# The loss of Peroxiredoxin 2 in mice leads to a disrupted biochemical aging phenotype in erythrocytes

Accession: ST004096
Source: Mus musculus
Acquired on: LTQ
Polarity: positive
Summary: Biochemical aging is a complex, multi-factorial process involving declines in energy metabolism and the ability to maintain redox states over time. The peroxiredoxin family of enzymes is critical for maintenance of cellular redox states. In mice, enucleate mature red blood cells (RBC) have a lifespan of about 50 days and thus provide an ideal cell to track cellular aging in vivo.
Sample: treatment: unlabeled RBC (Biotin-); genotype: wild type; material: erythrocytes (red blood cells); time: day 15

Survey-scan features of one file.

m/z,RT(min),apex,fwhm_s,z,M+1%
294.9,0.64,1.2e5,4,1,15
426.7,0.64,1.1e5,3,1,13
193.0,0.64,1.0e5,3,1,18
766.5,0.64,1.0e5,4,1,21
109.0,0.64,9.5e4,4,-,-
646.5,0.64,8.7e4,3,1,30
189.2,0.65,1.9e6,2,1,16
175.0,0.65,7.9e5,4,1,7
236.1,0.65,1.3e5,1,1,16
104.1,0.65,4.4e6,2,1,6
198.1,0.65,1.6e5,1,-,-
147.1,0.67,8.0e5,2,-,-
134.1,0.67,2.1e5,1,-,-
210.1,0.67,3.3e5,3,-,-
226.1,0.67,2.1e5,3,-,-
99.2,0.67,1.1e5,4,-,-
258.2,0.68,9.4e4,2,1,13
120.1,0.68,8.5e4,2,-,-
285.9,0.68,1.5e6,3,1,8
162.1,0.68,1.1e6,2,1,9
357.0,0.68,3.4e5,2,1,22
148.1,0.68,3.3e5,2,1,12
339.1,0.68,1.9e5,2,1,17
472.8,0.68,1.2e5,2,1,16
151.1,0.68,1.1e5,5,-,-
187.9,0.68,1.1e5,3,-,-
219.9,0.68,9.7e4,2,1,24
397.0,0.68,8.8e4,5,1,19
201.3,0.68,8.7e4,3,-,-
170.1,0.69,6.6e5,3,1,12
205.1,0.69,3.3e5,4,1,10
202.0,0.69,2.5e5,3,1,12
152.1,0.69,2.2e5,3,-,-
285.2,0.69,2.1e5,4,-,-
374.8,0.69,1.9e5,2,1,13
356.2,0.69,1.7e5,2,-,-
193.2,0.69,1.0e5,2,-,-
118.1,0.70,1.2e6,2,1,7
176.2,0.70,2.1e5,2,1,11
374.1,0.71,9.2e4,3,-,-
146.2,0.72,6.7e5,2,-,-
132.1,0.73,4.1e5,2,-,-
116.1,0.76,4.4e5,2,-,-
230.1,0.79,1.6e6,3,1,12
457.1,0.79,2.5e5,3,1,29
459.1,0.79,1.9e5,3,1,24
160.1,0.90,1.8e6,2,1,9
118.1,1.02,1.8e5,2,-,-
204.1,1.06,6.2e6,2,1,10
170.0,1.09,1.1e7,2,1,9
338.8,1.09,3.0e5,2,1,19
348.1,1.10,3.9e5,2,1,13
303.9,1.13,1.5e5,2,-,-
153.1,1.13,3.1e7,2,1,6
304.8,1.13,6.8e5,2,1,14
338.0,1.13,4.0e5,2,-,-
150.1,1.14,5.5e5,2,-,-
151.1,1.14,1.5e5,3,-,-
114.1,1.16,2.3e5,2,1,13
921.7,1.16,2.2e5,1,-,-
308.1,1.16,1.3e7,1,1,12
614.8,1.16,7.1e5,1,1,29
123.1,1.17,2.1e6,1,1,7
137.1,1.18,3.2e5,4,-,-
664.0,1.24,8.2e5,2,1,28
262.2,1.26,3.1e5,2,1,14
202.2,1.27,2.5e5,2,1,16
124.1,1.30,1.1e6,3,1,5
129.1,1.30,1.2e5,3,-,-
107.1,1.31,6.6e5,3,1,5
138.9,1.31,3.8e5,3,1,7
130.1,1.32,1.7e5,2,1,14
147.0,1.32,8.6e4,3,-,-
198.1,1.34,1.0e5,2,-,-
307.2,1.35,2.0e7,2,1,13
186.1,1.35,1.1e7,2,1,9
613.2,1.35,6.6e6,2,1,29
185.2,1.35,5.1e5,2,-,-
182.2,1.36,1.1e5,2,-,-
396.1,1.40,1.6e5,4,1,25
218.2,1.42,6.8e5,2,1,12
132.1,1.46,2.2e5,2,-,-
268.2,1.50,2.3e5,2,-,-
528.4,1.50,9.8e4,2,-,-
138.2,1.50,9.7e4,2,-,-
135.1,1.51,3.8e7,2,1,8
268.9,1.51,1.1e6,2,1,13
528.9,1.51,1.7e5,2,1,32
132.1,1.52,4.9e5,2,1,15
195.1,1.52,1.0e5,12,-,-
126.2,1.54,1.1e5,2,-,-
169.1,1.62,1.3e5,3,-,-
182.1,1.65,1.3e5,2,1,18
168.1,1.67,1.0e5,12,-,-
174.1,1.86,2.5e7,2,1,9
347.0,1.86,6.6e5,2,1,18
568.0,1.86,1.9e5,2,1,20
173.3,1.86,1.4e6,2,-,-
346.1,1.86,8.7e4,2,-,-
172.3,1.87,1.1e5,2,-,-
247.1,1.88,1.0e5,3,1,16
166.1,1.88,2.6e5,2,-,-
100.1,1.90,1.0e5,2,-,-
195.9,1.93,1.2e5,42,-,-
226.0,1.98,2.1e5,2,1,12
212.1,1.98,1.1e5,9,-,-
231.1,1.98,1.0e5,2,-,-
220.1,2.04,2.3e5,2,1,12
129.1,2.18,9.8e4,3,-,-
210.1,2.22,1.8e7,1,1,13
419.0,2.22,7.7e5,1,1,32
418.3,2.22,4.5e5,2,-,-
298.1,2.24,1.7e5,2,1,19
270.0,2.27,2.3e5,2,1,16
130.2,2.30,1.4e6,6,1,10
240.1,2.31,9.8e4,5,1,17
114.1,2.48,4.6e5,2,1,9
314.1,2.50,2.2e5,2,1,16
198.1,2.57,1.1e5,2,-,-
197.0,2.58,3.2e5,2,-,-
192.1,2.59,1.1e5,2,1,24
360.0,2.59,9.1e4,2,1,29
261.1,2.59,8.7e4,2,1,16
169.1,2.60,4.1e6,2,1,21
186.0,2.60,1.6e6,3,-,-
191.1,2.60,4.0e5,2,-,-
187.0,2.60,4.0e5,2,1,13
359.0,2.60,1.8e5,2,-,-
336.8,2.60,1.2e5,2,1,28
168.2,2.61,8.9e5,2,-,-
185.1,2.62,9.3e6,2,-,-
368.0,2.62,4.6e5,3,-,-
458.2,2.62,3.9e5,3,-,-
201.3,2.62,3.1e5,3,-,-
385.3,2.62,1.7e5,2,1,23
201.9,2.63,2.3e6,2,1,10
368.8,2.63,2.0e6,2,1,19
207.1,2.63,4.4e5,2,1,13
390.9,2.63,3.3e5,2,1,21
385.8,2.63,2.2e5,1,1,14
390.1,2.63,9.0e4,2,-,-
184.2,2.63,5.3e5,1,-,-
457.1,2.64,8.9e5,3,-,-
459.2,2.64,1.1e5,3,1,31
358.1,2.69,2.3e5,2,1,18
200.1,2.74,5.5e7,2,1,10
202.0,2.74,1.8e7,2,1,9
398.7,2.74,1.1e6,2,1,32
593.7,2.74,1.6e5,3,1,48
400.7,2.75,6.0e5,2,1,27
398.0,2.75,2.0e5,3,-,-
402.1,2.86,1.6e5,2,1,16
244.0,2.96,1.1e7,2,1,16
246.0,2.96,1.0e7,2,1,11
488.5,2.96,2.1e5,2,1,33
486.6,2.96,1.1e5,1,-,-
198.1,2.98,8.7e4,6,-,-
196.0,2.99,2.3e5,3,-,-
197.1,2.99,2.3e5,2,-,-
446.2,3.00,1.1e5,2,1,21
394.5,3.08,9.9e4,10,-,-
299.1,3.11,7.4e5,2,1,17
490.2,3.13,9.3e4,2,1,18
234.0,3.17,5.6e6,2,1,11
454.9,3.17,6.9e5,2,1,23
239.1,3.17,6.2e5,2,1,13
449.6,3.17,2.9e5,2,1,13
217.1,3.18,2.7e6,2,1,12
275.9,3.18,1.1e5,2,1,22
139.2,3.19,1.2e5,3,1,14
442.1,3.24,1.3e5,2,1,31
327.1,3.26,3.7e5,2,1,19
151.1,3.40,1.5e6,2,1,18
173.0,3.40,1.3e5,4,-,-
394.5,3.51,1.0e5,7,-,-
166.1,3.54,9.5e4,3,-,-
199.0,3.55,4.5e6,2,1,14
204.1,3.55,5.3e5,2,1,24
446.9,3.55,1.1e5,2,-,-
197.9,3.56,1.6e7,2,-,-
181.2,3.56,7.2e6,2,-,-
182.2,3.56,2.0e6,2,1,16
203.1,3.56,1.9e6,3,-,-
377.7,3.56,4.0e5,2,1,41
360.8,3.56,3.5e5,2,1,37
315.1,3.56,1.4e5,2,-,-
383.0,3.56,1.2e5,3,-,-
423.1,3.56,1.1e5,3,1,43
382.3,3.56,1.0e5,2,-,-
594.9,3.56,9.5e4,2,1,59
240.0,3.56,9.5e4,3,-,-
316.0,3.56,8.5e4,2,1,19
135.2,3.56,1.1e6,4,-,-
180.2,3.56,1.0e6,2,-,-
136.2,3.56,2.6e5,4,1,15
376.9,3.56,1.3e5,3,-,-
579.0,3.56,1.2e5,2,-,-
202.1,3.57,1.7e5,3,-,-
179.3,3.57,1.4e5,2,-,-
445.9,3.57,1.1e5,3,-,-
